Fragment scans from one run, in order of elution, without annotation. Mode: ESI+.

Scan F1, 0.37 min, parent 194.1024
56.0603 = 1.00
108.0743 = 0.60
138.0897 = 0.50
69.0568 = 0.48
57.0552 = 0.45
91.0728 = 0.43
81.0602 = 0.39
72.9498 = 0.38
107.0669 = 0.36
96.0725 = 0.31
139.0954 = 0.27
94.0581 = 0.25
106.0800 = 0.24
58.0761 = 0.22
67.0403 = 0.22
95.0628 = 0.22
81.0439 = 0.21
77.0526 = 0.18
179.1117 = 0.17
124.0711 = 0.16
149.0780 = 0.14
79.0696 = 0.14
149.1369 = 0.14
89.0559 = 0.12
65.0509 = 0.12
87.9194 = 0.12
79.0442 = 0.12
136.0929 = 0.11

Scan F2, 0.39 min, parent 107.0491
51.0327 = 1.00
77.0516 = 0.35
53.0125 = 0.14
55.0273 = 0.14
52.0356 = 0.12
81.0475 = 0.11
53.0497 = 0.10
54.0506 = 0.09
63.0345 = 0.08
52.0415 = 0.07
55.0383 = 0.06
74.0292 = 0.06
66.0465 = 0.04
78.0593 = 0.04

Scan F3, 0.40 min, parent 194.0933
107.0716 = 1.00
77.0583 = 0.45
79.0751 = 0.19
116.0750 = 0.12
120.0665 = 0.10
134.0834 = 0.10
108.0759 = 0.09
117.0793 = 0.08
60.0742 = 0.06
133.0786 = 0.06
69.0618 = 0.05
67.0479 = 0.05
70.0855 = 0.04
55.0367 = 0.04
166.0952 = 0.04
68.0672 = 0.04
104.0674 = 0.04
111.1231 = 0.04
89.0619 = 0.04
109.0733 = 0.03
135.0712 = 0.03
132.0698 = 0.03
98.0639 = 0.03
131.9177 = 0.03
65.0581 = 0.02
106.0859 = 0.02
122.1202 = 0.02

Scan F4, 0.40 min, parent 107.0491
51.0328 = 1.00
53.0484 = 0.28
77.0527 = 0.20
63.0370 = 0.11
53.0103 = 0.09
55.0262 = 0.06
78.0546 = 0.04
65.0501 = 0.04
52.0361 = 0.03
50.0231 = 0.02

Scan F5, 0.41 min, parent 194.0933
107.0709 = 1.00
77.0591 = 0.56
108.0731 = 0.22
70.0859 = 0.20
106.0886 = 0.19
135.0870 = 0.09
117.0781 = 0.09
133.0731 = 0.08
120.0691 = 0.08
78.0513 = 0.07
81.0551 = 0.07
134.0830 = 0.07
83.0908 = 0.07
90.0604 = 0.06
166.1071 = 0.06
116.0735 = 0.05
79.0785 = 0.05
89.0593 = 0.04
80.0772 = 0.02
66.0641 = 0.02

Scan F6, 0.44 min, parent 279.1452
120.0662 = 1.00
161.0939 = 0.21
72.0644 = 0.13
121.0678 = 0.12
146.0827 = 0.11
121.0502 = 0.09
203.1121 = 0.09
144.0714 = 0.08
185.1045 = 0.07
116.0674 = 0.07
186.1108 = 0.06
95.0696 = 0.05
162.0921 = 0.05
134.0820 = 0.04
148.0831 = 0.04
201.1003 = 0.04
204.1151 = 0.04
122.0823 = 0.04
174.0926 = 0.04
147.0755 = 0.04
77.0580 = 0.04
93.0537 = 0.04
133.0967 = 0.03
116.0341 = 0.03
148.0574 = 0.03
159.0732 = 0.03
189.1003 = 0.03
191.1058 = 0.03

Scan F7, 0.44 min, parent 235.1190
120.0660 = 1.00
95.0711 = 0.25
147.0790 = 0.23
65.0573 = 0.17
77.0573 = 0.13
93.0513 = 0.11
60.0739 = 0.10
122.0798 = 0.10
121.0687 = 0.10
148.0832 = 0.09
122.0540 = 0.04
119.0775 = 0.03
165.0843 = 0.03
136.0993 = 0.03
92.0693 = 0.03
108.0645 = 0.03
137.0877 = 0.03
117.0714 = 0.02
70.0582 = 0.02

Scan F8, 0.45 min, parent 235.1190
120.0661 = 1.00
147.0826 = 0.20
121.0720 = 0.13
95.0664 = 0.08
77.0524 = 0.08
93.0489 = 0.06
70.0776 = 0.05
121.0514 = 0.05
78.0580 = 0.04
165.0967 = 0.04
173.0677 = 0.03
92.0679 = 0.03
71.0721 = 0.03
60.0691 = 0.03
148.0863 = 0.03
65.0509 = 0.02
131.0552 = 0.02

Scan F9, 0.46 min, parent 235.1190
120.0646 = 1.00
147.0768 = 0.28
121.0705 = 0.14
65.0559 = 0.12
148.0815 = 0.11
121.0435 = 0.08
67.0724 = 0.06
102.0530 = 0.06
90.9201 = 0.06
190.0994 = 0.05
149.0849 = 0.04
183.1108 = 0.04
93.0532 = 0.04
207.1038 = 0.04
96.0746 = 0.03
144.0753 = 0.03
101.0050 = 0.03
163.0855 = 0.03
66.0591 = 0.03
107.0688 = 0.03
68.0777 = 0.03
117.0708 = 0.02
95.0671 = 0.02
69.0654 = 0.02
165.0918 = 0.02
192.0944 = 0.02
191.0891 = 0.02
119.0796 = 0.02

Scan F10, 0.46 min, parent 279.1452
120.0670 = 1.00
72.0636 = 0.16
161.0912 = 0.13
121.0512 = 0.10
185.1042 = 0.10
121.0702 = 0.09
191.1013 = 0.08
134.0864 = 0.08
164.0903 = 0.07
146.0807 = 0.06
147.0837 = 0.06
201.1018 = 0.06
145.0718 = 0.05
93.0535 = 0.05
144.0676 = 0.05
202.1109 = 0.05
163.0739 = 0.04
77.0550 = 0.04
186.1105 = 0.04
85.0685 = 0.04
116.0749 = 0.04
133.0710 = 0.04
132.0652 = 0.04
172.0769 = 0.04
175.0930 = 0.03
105.0541 = 0.03
162.0938 = 0.03
187.0982 = 0.03

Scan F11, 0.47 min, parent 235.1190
120.0660 = 1.00
147.0797 = 0.30
95.0691 = 0.19
65.0571 = 0.18
121.0682 = 0.16
121.0500 = 0.15
77.0551 = 0.12
92.0666 = 0.10
86.0532 = 0.10
91.0736 = 0.09
93.0562 = 0.09
107.0701 = 0.09
165.0951 = 0.08
60.0711 = 0.08
87.9876 = 0.07
148.0787 = 0.07
132.0781 = 0.07
69.0268 = 0.06
111.0811 = 0.06
53.0295 = 0.05
78.0385 = 0.05
136.0825 = 0.05
61.0711 = 0.05
96.0743 = 0.05
135.1162 = 0.05
140.0710 = 0.05
72.0606 = 0.04
84.1017 = 0.04

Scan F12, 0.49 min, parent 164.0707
65.0568 = 1.00
93.0542 = 0.34
121.0501 = 0.30
66.0605 = 0.07
94.0564 = 0.04
93.0786 = 0.03
122.0532 = 0.03
62.0312 = 0.02

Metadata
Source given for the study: Marine sponges, algae and tunicates
Study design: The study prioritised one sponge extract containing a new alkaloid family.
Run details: extract: n-BuOH partition of EtOH extract; method: UPLC-QTOF MS/MS, Agilent 6545; material: marine sponge n-BuOH extract
Study: Marine Specimens Lab
MassIVE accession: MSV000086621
